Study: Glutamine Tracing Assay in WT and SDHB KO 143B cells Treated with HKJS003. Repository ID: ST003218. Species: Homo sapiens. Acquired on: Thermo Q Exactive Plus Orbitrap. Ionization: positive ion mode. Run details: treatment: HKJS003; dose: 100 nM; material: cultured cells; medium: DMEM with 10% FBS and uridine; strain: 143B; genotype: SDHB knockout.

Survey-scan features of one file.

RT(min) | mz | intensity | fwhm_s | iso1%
11.83 | 74.097 | 1.9e7 | 6 | -
11.97 | 171.113 | 9.0e5 | 204 | -
12.00 | 90.092 | 8.1e5 | 25 | -
12.02 | 74.097 | 2.3e7 | 15 | -
12.02 | 123.041 | 1.1e6 | 125 | -
12.02 | 100.113 | 7.0e5 | 19 | -
12.19 | 118.087 | 7.6e6 | 84 | -
12.19 | 139.123 | 1.1e6 | 9 | -
12.19 | 115.123 | 6.8e5 | 14 | -
12.22 | 72.081 | 9.8e5 | 6 | -
12.26 | 100.113 | 7.4e5 | 7 | -
12.29 | 113.108 | 2.0e6 | 17 | -
12.29 | 132.102 | 9.0e5 | 20 | -
12.34 | 129.102 | 7.4e5 | 6 | 9
12.36 | 148.116 | 1.8e6 | 19 | 8
12.38 | 147.113 | 2.5e7 | 19 | 0
12.38 | 130.086 | 1.5e7 | 19 | 6
12.38 | 90.092 | 8.9e5 | 39 | -
12.38 | 358.201 | 6.9e5 | 16 | 15
12.38 | 123.056 | 6.5e5 | 64 | -
12.41 | 74.097 | 2.3e7 | 17 | -
12.41 | 84.081 | 6.0e6 | 14 | 6
12.43 | 88.076 | 4.5e6 | 49 | -
12.43 | 191.103 | 1.3e6 | 19 | 9
12.43 | 72.081 | 1.1e6 | 24 | -
12.43 | 115.123 | 7.3e5 | 9 | -
12.43 | 111.092 | 7.2e5 | 49 | -
12.43 | 138.068 | 6.5e5 | 12 | -
12.46 | 118.087 | 7.1e6 | 12 | -
12.48 | 132.102 | 8.3e5 | 32 | -
12.48 | 123.056 | 7.4e5 | 13 | -
12.50 | 74.097 | 2.0e7 | 7 | 0
12.50 | 322.077 | 1.8e6 | 13 | 12
12.50 | 158.154 | 1.5e6 | 145 | -
12.50 | 344.059 | 1.1e6 | 13 | 14
12.53 | 246.181 | 2.7e6 | 17 | 12
12.55 | 118.087 | 6.7e6 | 6 | -
12.55 | 130.159 | 5.6e6 | 35 | 9
12.55 | 113.108 | 2.0e6 | 16 | -
12.58 | 138.068 | 9.0e5 | 17 | -
12.62 | 137.071 | 1.2e8 | 30 | 8
12.62 | 123.041 | 1.2e6 | 17 | -
12.67 | 74.097 | 2.6e7 | 19 | -
12.67 | 139.123 | 8.8e5 | 6 | -
12.67 | 100.113 | 6.8e5 | 27 | -
12.70 | 72.081 | 1.1e6 | 22 | -
12.77 | 139.123 | 9.1e5 | 7 | -
12.81 | 115.123 | 7.3e5 | 24 | -
12.84 | 118.087 | 7.6e6 | 29 | 6
12.84 | 113.108 | 2.0e6 | 10 | -
12.86 | 175.119 | 3.4e7 | 23 | 7
12.86 | 88.076 | 4.6e6 | 9 | -
12.89 | 197.101 | 8.6e5 | 20 | 6
13.01 | 74.097 | 2.4e7 | 25 | -
13.01 | 88.076 | 4.7e6 | 14 | -
13.01 | 115.123 | 7.6e5 | 23 | -
13.01 | 100.113 | 7.2e5 | 17 | -
13.15 | 88.076 | 4.1e6 | 9 | -
13.27 | 111.092 | 7.0e5 | 33 | -
13.35 | 74.097 | 2.3e7 | 13 | -
13.42 | 132.102 | 7.4e5 | 30 | -
13.44 | 74.097 | 2.1e7 | 6 | -
13.54 | 88.076 | 4.5e6 | 12 | -
13.54 | 139.123 | 9.5e5 | 17 | -
13.54 | 100.113 | 6.5e5 | 6 | -
13.56 | 74.061 | 6.7e5 | 64 | -
13.66 | 74.097 | 2.2e7 | 16 | -
13.66 | 90.092 | 9.9e5 | 15 | -
13.66 | 100.113 | 6.9e5 | 22 | -
13.66 | 132.102 | 6.6e5 | 15 | -
13.71 | 72.081 | 1.1e6 | 26 | -
13.78 | 74.097 | 2.3e7 | 10 | -
13.88 | 113.108 | 2.0e6 | 75 | -
13.88 | 139.123 | 9.3e5 | 12 | -
13.88 | 111.092 | 6.5e5 | 20 | -
13.90 | 74.097 | 2.3e7 | 15 | -
13.97 | 72.081 | 1.1e6 | 29 | -
14.05 | 115.123 | 7.4e5 | 23 | -
14.07 | 139.123 | 9.2e5 | 13 | -
14.19 | 74.097 | 2.3e7 | 20 | -
14.19 | 100.113 | 7.2e5 | 13 | -
14.29 | 113.108 | 1.9e6 | 12 | -
14.34 | 74.097 | 2.1e7 | 6 | -
14.36 | 100.113 | 6.7e5 | 19 | -
14.39 | 74.097 | 2.3e7 | 9 | -
14.39 | 88.076 | 4.7e6 | 16 | -
14.39 | 90.092 | 9.0e5 | 12 | -
14.41 | 158.154 | 1.4e6 | 58 | -
14.58 | 88.076 | 4.8e6 | 12 | -
14.65 | 74.097 | 2.4e7 | 19 | -
14.77 | 111.092 | 6.8e5 | 23 | -
14.77 | 100.113 | 6.7e5 | 10 | -
14.80 | 113.108 | 2.0e6 | 46 | -
14.80 | 90.092 | 9.5e5 | 41 | -
14.80 | 115.123 | 8.0e5 | 23 | -
14.82 | 72.081 | 1.1e6 | 52 | -
14.82 | 139.123 | 9.0e5 | 16 | -
14.89 | 74.097 | 2.1e7 | 6 | -
14.89 | 100.113 | 7.2e5 | 30 | -
14.99 | 88.076 | 4.9e6 | 16 | -
15.01 | 74.097 | 2.2e7 | 12 | -
15.13 | 74.097 | 2.2e7 | 9 | -
15.26 | 74.097 | 2.3e7 | 6 | -
15.26 | 158.165 | 2.2e6 | 64 | 10
15.26 | 72.081 | 1.2e6 | 54 | -
15.26 | 115.123 | 7.8e5 | 13 | -
15.28 | 111.092 | 6.7e5 | 10 | -
15.38 | 74.097 | 2.4e7 | 23 | -
15.38 | 130.159 | 5.9e6 | 199 | 0
15.38 | 88.076 | 5.1e6 | 26 | -
15.38 | 100.113 | 7.3e5 | 71 | -
15.38 | 115.123 | 7.2e5 | 16 | -
15.45 | 90.092 | 9.8e5 | 45 | -
15.59 | 113.108 | 1.8e6 | 7 | -
15.64 | 139.123 | 8.7e5 | 6 | -
15.64 | 115.123 | 6.9e5 | 6 | -
15.67 | 74.097 | 1.9e7 | 6 | -
15.79 | 74.097 | 2.2e7 | 10 | 4
15.79 | 88.076 | 5.1e6 | 10 | -
15.79 | 115.123 | 7.0e5 | 32 | -
15.98 | 90.092 | 1.0e6 | 16 | -
15.98 | 139.123 | 8.6e5 | 36 | -
16.01 | 111.092 | 7.0e5 | 32 | -
16.10 | 74.097 | 2.2e7 | 28 | -
16.13 | 88.076 | 5.2e6 | 17 | -
16.27 | 74.097 | 2.0e7 | 9 | -
